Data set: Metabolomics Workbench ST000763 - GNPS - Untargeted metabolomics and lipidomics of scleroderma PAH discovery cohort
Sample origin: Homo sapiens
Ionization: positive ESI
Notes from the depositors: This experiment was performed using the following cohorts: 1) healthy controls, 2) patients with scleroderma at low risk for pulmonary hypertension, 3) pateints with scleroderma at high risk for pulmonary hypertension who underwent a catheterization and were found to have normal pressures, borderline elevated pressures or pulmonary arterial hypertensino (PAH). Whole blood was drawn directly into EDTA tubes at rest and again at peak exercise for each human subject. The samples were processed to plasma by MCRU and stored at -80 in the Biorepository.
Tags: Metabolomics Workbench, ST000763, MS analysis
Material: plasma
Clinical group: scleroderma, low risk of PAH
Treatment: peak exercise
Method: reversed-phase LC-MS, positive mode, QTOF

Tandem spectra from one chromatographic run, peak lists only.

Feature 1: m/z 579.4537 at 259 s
#m/z	Abund
515.4817	0.023
525.4650	0.017
526.4684	0.015
543.4779	0.107
544.4792	0.046
561.4878	0.098
562.4900	0.156
579.4556	1.000

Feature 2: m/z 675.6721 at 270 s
#m/z	Abund
124.9986	0.023
184.0737	0.596
185.0766	0.201
186.0772	0.082
303.3021	0.040
321.3170	0.126
338.3415	1.000
616.1757	0.208
675.6743	0.531

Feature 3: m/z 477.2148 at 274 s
#m/z	Abund
57.0728	0.024
147.1179	0.028
159.0801	0.034
193.0412	0.037
205.0420	0.025
213.1641	0.051
215.1433	0.155
223.0522	0.227
241.0617	0.023
243.1745	0.061
271.2066	0.263
279.1149	0.401
297.1259	0.023
305.0341	0.208
335.1769	0.715
361.0973	0.516
417.1588	1.000
477.2155	0.093

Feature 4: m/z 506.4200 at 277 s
#m/z	Abund
88.0746	0.020
88.1138	0.885
116.1419	0.038
321.0270	0.138
377.0967	0.259
377.1815	0.190
433.1490	0.182
433.2424	0.058
471.4203	0.061
489.2072	0.077
489.2188	0.159
489.2930	0.124
489.4481	0.070
506.4204	1.000

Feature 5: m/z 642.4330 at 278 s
#m/z	Abund
456.1317	0.032
457.1330	0.026
511.1891	0.036
512.1957	0.106
513.1918	0.111
568.2603	0.042
569.2562	0.134
624.3220	0.036
625.3215	1.000
625.4084	0.059
642.4374	0.027

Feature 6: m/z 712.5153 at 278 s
#m/z	Abund
74.0663	0.037
88.1122	1.000
89.1179	0.302
90.1227	0.111
184.0687	0.050
184.0808	0.072
354.1942	0.040
433.1463	0.088
509.2007	0.180
565.2276	0.151
621.3096	0.811
627.4140	0.080
643.2830	0.522
644.2881	0.119
668.2962	0.055
694.3599	0.594
695.4016	0.252

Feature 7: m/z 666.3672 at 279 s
#m/z	Abund
335.1759	0.016
433.1508	0.021
453.1215	0.020
509.1814	0.103
565.2465	0.072
621.3077	0.801
666.3652	1.000

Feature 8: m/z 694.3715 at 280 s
#m/z	Abund
74.0978	0.863
184.0710	0.137
509.1821	0.061
565.2463	0.058
579.5316	1.000
621.3069	0.509

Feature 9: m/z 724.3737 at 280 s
#m/z	Abund
102.1282	0.879
103.0875	0.026
103.1314	0.294
104.0716	0.030
184.0745	0.052
510.1945	0.043
511.1927	0.045
566.2499	0.036
567.2513	0.049
621.3047	0.110
622.3091	0.302
623.3143	1.000
667.2025	0.027
683.2264	0.653
724.3669	0.155

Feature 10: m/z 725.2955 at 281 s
#m/z	Abund
102.1282	0.092
103.1317	0.037
622.3011	0.021
623.3142	0.058
624.3168	0.118
643.2870	1.000
684.2354	0.174
725.2917	0.528

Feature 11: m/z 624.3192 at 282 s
#m/z	Abund
223.0531	0.020
224.0557	0.020
225.0585	0.012
272.2090	0.017
273.2133	0.012
274.2150	0.008
279.1161	0.012
280.1193	0.017
281.1214	0.017
282.1239	0.009
336.1808	0.015
337.1876	0.019
338.1896	0.012
454.1260	0.011
455.1286	0.032
456.1315	0.038
510.1892	0.023
511.1907	0.104
512.1943	0.162
567.2562	0.049
568.2536	0.156
624.3190	1.000

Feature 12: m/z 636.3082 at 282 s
#m/z	Abund
219.1689	0.085
265.1075	0.070
337.1517	0.039
337.1667	0.026
509.1919	0.129
533.2085	0.066
619.2948	1.000
621.2813	0.178
621.3041	0.500
636.3132	0.343

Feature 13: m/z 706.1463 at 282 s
#m/z	Abund
86.0982	0.437
184.0725	0.145
268.9927	0.220
299.0869	0.124
343.0212	0.232
345.0139	0.133
355.0666	0.303
357.0738	0.417
359.0711	0.271
373.1013	0.604
374.1014	0.104
375.1011	0.242
433.0820	0.335
447.1125	0.340
449.1318	0.114
621.3101	0.690
622.3218	0.312
645.2917	0.613
646.3030	1.000
671.1587	0.278
671.1837	0.208
671.5079	0.232

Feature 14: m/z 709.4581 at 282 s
#m/z	Abund
88.1142	1.000
89.1174	0.252
621.3100	0.033
707.1508	0.058

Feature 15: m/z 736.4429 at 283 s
#m/z	Abund
115.0898	0.011
116.1060	0.023
116.1439	0.474
184.0755	0.013
565.2405	0.017
621.3129	0.062
622.3279	0.011
623.3063	0.017
623.3207	0.042
676.3958	0.014
676.4318	0.013
736.4435	1.000

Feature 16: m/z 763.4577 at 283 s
#m/z	Abund
143.1182	0.185
143.1549	1.000
616.1804	0.030
621.3117	0.030
643.2938	0.038
703.2982	0.151
763.4491	0.655

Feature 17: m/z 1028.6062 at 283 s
#m/z	Abund
391.2845	0.025
509.1836	0.044
565.2466	0.078
621.3099	1.000
638.3360	0.392
1028.6122	0.142

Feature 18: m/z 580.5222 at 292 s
#m/z	Abund
88.1148	0.027
147.1169	0.032
190.1556	0.027
247.2467	0.054
249.2188	0.041
281.2479	0.038
295.2373	0.042
317.2582	0.023
331.2484	0.024
381.2888	0.029
429.2973	0.086
509.4774	0.044
527.4551	0.045
527.4869	0.237
544.4735	0.046
545.3994	0.023
545.4910	0.787
563.3538	0.023
563.4075	0.023
563.4932	0.271
563.5649	0.062
580.5210	1.000

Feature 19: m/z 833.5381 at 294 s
#m/z	Abund
219.1745	0.167
220.1762	0.025
362.1798	0.017
380.1859	0.024
413.2639	0.019
414.2658	0.020
415.2666	0.023
441.2940	0.021
442.2964	0.028
486.2236	0.025
542.2806	0.083
573.5162	0.022
580.3341	0.036
592.2709	0.017
598.3456	0.072
704.3782	0.040
708.4125	0.025
760.4575	0.105
798.5502	0.017
815.5821	0.016
816.5178	0.371
833.5402	1.000

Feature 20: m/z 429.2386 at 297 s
#m/z	Abund
88.1144	0.039
137.0944	0.027
165.0910	0.566
205.1232	0.043
429.2415	1.000

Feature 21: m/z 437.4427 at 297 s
#m/z	Abund
71.0856	0.030
88.1129	0.911
127.1475	0.042
149.0232	0.310
150.0252	0.182
167.0343	0.100
168.0348	0.035
184.0724	0.061
261.1568	0.055
262.1554	0.033
276.1703	0.034
350.2715	0.045
350.3392	0.136
350.3570	0.032
377.1696	0.053
379.2240	0.026
391.2884	0.031
392.2896	0.375
396.2821	0.027
420.3207	0.395
435.9271	0.028
437.4444	1.000

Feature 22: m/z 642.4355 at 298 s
#m/z	Abund
105.0717	0.082
119.0881	0.075
252.1250	0.033
385.2972	0.053
505.3578	0.037
601.4509	0.090
625.3156	0.224
625.4099	1.000
642.4346	0.746

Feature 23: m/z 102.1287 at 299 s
#m/z	Abund
58.0687	0.019
60.0482	0.537
60.0847	0.302
74.0988	0.013
102.1295	1.000

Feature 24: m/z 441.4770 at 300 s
#m/z	Abund
88.1135	1.000
171.1005	0.060
181.0841	0.021
354.2321	0.087
354.3647	0.174
383.3210	0.316
424.3593	0.095
424.4305	0.127
441.4737	0.678

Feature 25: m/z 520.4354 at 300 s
#m/z	Abund
88.1133	0.890
102.1290	0.079
129.1046	0.021
133.0876	0.028
185.1473	0.062
251.0465	0.019
265.1696	0.040
414.2624	0.056
503.2984	0.102
503.3346	0.027
520.4361	1.000

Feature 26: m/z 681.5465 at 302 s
#m/z	Abund
468.4770	0.016
474.4661	0.008
492.4783	0.007
498.4858	0.129
509.1867	0.015
565.2444	0.020
565.2676	0.006
621.3083	0.114
622.4764	0.302
681.5494	1.000

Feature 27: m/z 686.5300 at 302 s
#m/z	Abund
184.0734	0.323
492.4763	0.026
514.4615	0.189
515.4630	0.022
638.4491	0.344
639.4579	0.024
675.5410	1.000
676.5479	0.091
686.5280	0.229

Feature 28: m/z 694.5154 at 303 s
#m/z	Abund
184.0713	0.007
236.2370	0.006
280.2610	0.012
346.0130	0.008
448.7825	0.020
474.4656	0.077
475.4792	0.009
492.4762	0.078
579.5340	0.104
654.4142	0.029
664.9791	0.068
665.4819	0.020
692.3113	0.005
694.5152	1.000

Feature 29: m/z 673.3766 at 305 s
#m/z	Abund
88.1142	0.063
119.0865	0.118
177.0888	0.072
184.0748	1.000
264.2515	0.176
282.9819	0.091
283.2292	0.239
387.3223	0.106
413.2786	0.495
441.2188	0.170
520.3766	0.123
521.3688	0.124
603.1796	0.332
613.4417	0.134
614.1952	0.201
655.5219	0.139
656.1165	0.208
656.3848	0.814
656.4365	0.277
656.4531	0.139

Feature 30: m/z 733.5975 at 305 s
#m/z	Abund
184.0730	0.263
282.2788	0.037
675.5408	1.000
716.5192	0.029
733.5889	0.335
